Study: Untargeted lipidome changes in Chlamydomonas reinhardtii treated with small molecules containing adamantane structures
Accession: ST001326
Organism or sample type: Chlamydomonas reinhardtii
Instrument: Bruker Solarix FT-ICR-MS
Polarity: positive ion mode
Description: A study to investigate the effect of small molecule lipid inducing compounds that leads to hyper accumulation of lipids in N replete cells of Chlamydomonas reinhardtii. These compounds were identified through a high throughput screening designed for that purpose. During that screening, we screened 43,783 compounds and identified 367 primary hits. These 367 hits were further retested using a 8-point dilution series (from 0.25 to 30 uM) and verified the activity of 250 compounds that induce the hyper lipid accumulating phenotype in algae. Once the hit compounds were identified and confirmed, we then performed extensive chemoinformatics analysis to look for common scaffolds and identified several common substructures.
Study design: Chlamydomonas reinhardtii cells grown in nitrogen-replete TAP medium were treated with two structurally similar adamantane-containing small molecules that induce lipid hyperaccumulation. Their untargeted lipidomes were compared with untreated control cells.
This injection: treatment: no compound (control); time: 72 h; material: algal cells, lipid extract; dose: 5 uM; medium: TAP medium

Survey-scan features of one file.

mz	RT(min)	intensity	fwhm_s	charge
251.517	23.39	8.0e6	9	3
188.634	23.39	5.9e6	14	-
958.440	23.39	4.4e6	12	1
406.272	23.39	3.8e6	11	2
754.657	23.39	3.5e6	7	-
949.573	23.39	3.0e6	16	1
479.274	23.39	2.5e6	11	2
917.556	23.41	5.0e6	17	1
958.559	23.41	4.2e6	13	-
150.915	23.41	2.1e6	7	-
948.389	23.41	1.8e6	19	1
813.527	23.42	5.8e6	12	1
251.537	23.42	5.1e6	12	-
251.504	23.42	3.8e6	9	-
948.466	23.42	3.1e6	18	1
1527.996	23.42	1.9e6	9	1
406.287	23.42	1.9e6	11	-
251.843	23.43	5.0e6	13	3
963.558	23.43	4.8e6	20	1
770.363	23.43	3.7e6	8	-
963.456	23.43	3.1e6	31	-
188.885	23.43	2.7e6	12	-
839.615	23.43	2.6e6	11	-
1507.035	23.43	2.4e6	11	-
251.862	23.43	2.3e6	12	-
377.306	23.44	5.7e6	15	-
738.495	23.44	5.5e6	13	-
948.568	23.44	4.8e6	17	-
1661.002	23.44	2.3e6	8	-
577.475	23.44	2.2e6	7	-
573.467	23.44	2.1e6	10	-
188.648	23.44	1.9e6	7	-
251.544	23.44	1.8e6	13	-
188.643	23.45	5.0e6	8	-
738.471	23.45	4.9e6	8	-
903.513	23.45	3.4e6	8	-
377.739	23.45	3.1e6	11	-
1522.601	23.45	2.9e6	10	1
188.888	23.45	2.3e6	11	-
755.665	23.45	2.1e6	13	-
1606.538	23.45	2.1e6	7	1
256.846	23.45	2.0e6	11	-
960.599	23.45	1.9e6	3	-
573.481	23.45	1.9e6	14	-
837.514	23.46	7.2e6	9	1
1574.979	23.46	6.9e6	9	1
385.277	23.46	6.6e6	7	2
188.637	23.46	6.4e6	9	-
385.271	23.46	6.3e6	11	2
251.514	23.46	5.5e6	10	3
1733.026	23.46	5.1e6	13	1
1490.984	23.46	5.0e6	8	1
1704.973	23.46	4.9e6	5	1
738.432	23.46	3.4e6	11	1
918.537	23.46	3.3e6	7	-
1924.370	23.46	3.0e6	41	-
738.385	23.46	2.1e6	15	-
578.516	23.46	2.0e6	9	-
251.837	23.46	1.9e6	9	-
1663.013	23.46	1.9e6	8	1
964.460	23.46	1.8e6	32	-
739.458	23.46	1.8e6	10	-
1508.043	23.47	6.4e6	11	1
837.453	23.47	4.4e6	10	1
1613.960	23.47	4.3e6	13	-
1691.052	23.47	4.0e6	10	1
854.346	23.47	3.7e6	9	1
1690.936	23.47	3.5e6	5	1
427.265	23.47	2.6e6	10	2
1507.890	23.47	2.0e6	8	-
837.391	23.47	2.0e6	12	-
1705.761	23.47	1.8e6	7	-
885.305	23.47	1.8e6	14	-
854.412	23.48	7.3e6	11	1
1621.005	23.48	6.3e6	15	1
1522.892	23.48	5.7e6	8	1
377.238	23.48	5.1e6	11	-
427.249	23.48	5.0e6	10	2
1647.279	23.48	4.3e6	18	-
1730.665	23.48	4.3e6	11	-
873.477	23.48	3.3e6	11	-
1649.293	23.48	3.0e6	3	-
872.336	23.48	2.3e6	9	-
1690.829	23.48	2.0e6	5	-
385.305	23.48	2.0e6	10	-
1732.146	23.48	1.9e6	15	-
591.479	23.48	1.8e6	7	-
577.499	23.49	5.1e6	12	1
855.481	23.51	7.5e6	11	1
1614.962	23.51	5.2e6	11	-
823.486	23.51	4.2e6	5	-
1484.935	23.51	3.5e6	5	1
739.477	23.51	2.4e6	5	-
739.499	23.51	2.4e6	15	-
1517.013	23.52	6.9e6	9	1
435.746	23.52	5.6e6	9	2
917.535	23.52	5.6e6	6	-
873.560	23.52	4.8e6	12	-
871.333	23.52	3.9e6	9	-
1645.475	23.52	3.7e6	17	-
1729.410	23.52	2.7e6	11	1
1631.736	23.52	1.8e6	3	-
823.404	23.53	7.3e6	12	2
1601.011	23.53	7.2e6	10	1
764.464	23.53	4.8e6	11	1
577.512	23.53	4.5e6	13	-
1484.954	23.53	3.9e6	8	1
1646.253	23.53	3.4e6	14	-
435.764	23.53	3.0e6	9	2
964.505	23.53	1.7e6	7	-
1705.076	23.54	4.9e6	19	1
1732.789	23.54	4.2e6	7	1
1510.973	23.54	3.6e6	7	1
1731.648	23.54	3.2e6	5	-
1705.857	23.54	2.7e6	4	1
1708.085	23.54	2.7e6	21	1
646.753	23.54	2.1e6	4	-
377.809	23.54	1.9e6	22	-
1705.726	23.54	1.8e6	5	3
382.241	23.54	1.7e6	9	-
1730.023	23.55	6.9e6	13	1
575.482	23.55	4.5e6	9	1
1729.661	23.55	3.8e6	10	-
824.487	23.55	3.3e6	7	-
446.711	23.55	3.1e6	14	2
796.557	23.55	2.5e6	13	-
385.283	23.55	2.4e6	3	-
1778.799	23.55	2.3e6	3	-
893.686	23.55	2.1e6	9	-
1779.935	23.55	1.9e6	7	-
1630.965	23.56	7.8e6	12	1
1648.285	23.56	4.2e6	16	-
764.413	23.56	3.4e6	10	1
1087.405	23.56	2.7e6	13	1
575.496	23.57	5.7e6	9	1
1941.015	23.57	4.7e6	9	-
1639.448	23.57	4.2e6	10	1
908.517	23.57	2.8e6	10	1
549.148	23.57	2.1e6	13	3
1763.932	23.57	2.0e6	4	1
917.558	23.58	6.7e6	23	1
1639.721	23.58	5.4e6	3	1
823.668	23.58	5.3e6	14	2
897.530	23.58	4.9e6	23	-
908.610	23.58	4.1e6	10	1
1786.143	23.58	3.2e6	7	-
1789.636	23.58	3.2e6	4	-
893.942	23.58	1.9e6	6	-
1668.990	23.58	1.9e6	23	-
575.459	23.58	1.8e6	10	-
820.010	23.58	1.7e6	7	2
823.532	23.59	6.4e6	14	2
1779.903	23.59	2.8e6	3	-
1687.120	23.59	2.4e6	10	1
766.516	23.59	2.3e6	17	-
978.607	23.59	1.9e6	27	-
933.550	23.59	1.7e6	19	-
1681.075	23.61	3.5e6	10	1
1789.603	23.62	3.2e6	4	-
1784.857	23.62	2.1e6	3	-
1809.660	23.63	3.6e6	11	1
575.466	23.64	2.0e6	5	-
468.280	23.65	3.6e6	13	-
1790.728	23.65	1.9e6	3	-
1852.053	23.66	3.9e6	9	1
1924.350	23.66	3.0e6	9	-
233.656	23.66	2.0e6	10	-
755.348	23.66	1.8e6	5	-
1482.959	23.66	1.7e6	14	-
1087.404	23.67	3.3e6	26	1
311.530	23.67	2.8e6	14	3
311.546	23.67	2.7e6	11	-
311.538	23.67	2.2e6	11	-
1570.987	23.67	2.0e6	17	-
939.484	23.67	2.0e6	13	1
467.317	23.68	6.2e6	12	2
1810.426	23.68	4.5e6	13	2
904.903	23.68	1.7e6	13	2
1851.046	23.69	3.8e6	8	-
1088.490	23.69	2.7e6	3	-
1851.191	23.69	2.2e6	9	1
1932.602	23.71	5.3e6	7	-
467.306	23.71	4.9e6	8	2
1809.419	23.71	3.6e6	13	2
939.576	23.71	2.5e6	12	1
1571.991	23.71	2.2e6	15	1
1850.908	23.71	2.0e6	8	1
1810.083	23.72	7.3e6	12	1
1809.778	23.72	5.2e6	11	1
1924.305	23.72	3.0e6	7	-
1812.785	23.72	2.6e6	11	-
1812.431	23.72	2.0e6	15	-
1936.775	23.73	5.7e6	7	-
1940.970	23.73	4.9e6	7	-
934.312	23.74	2.1e6	11	1
1811.781	23.75	4.9e6	11	-
1764.012	23.75	1.8e6	15	-
1615.976	23.76	5.3e6	12	1
1615.863	23.76	2.9e6	5	1
796.540	23.77	5.5e6	10	1
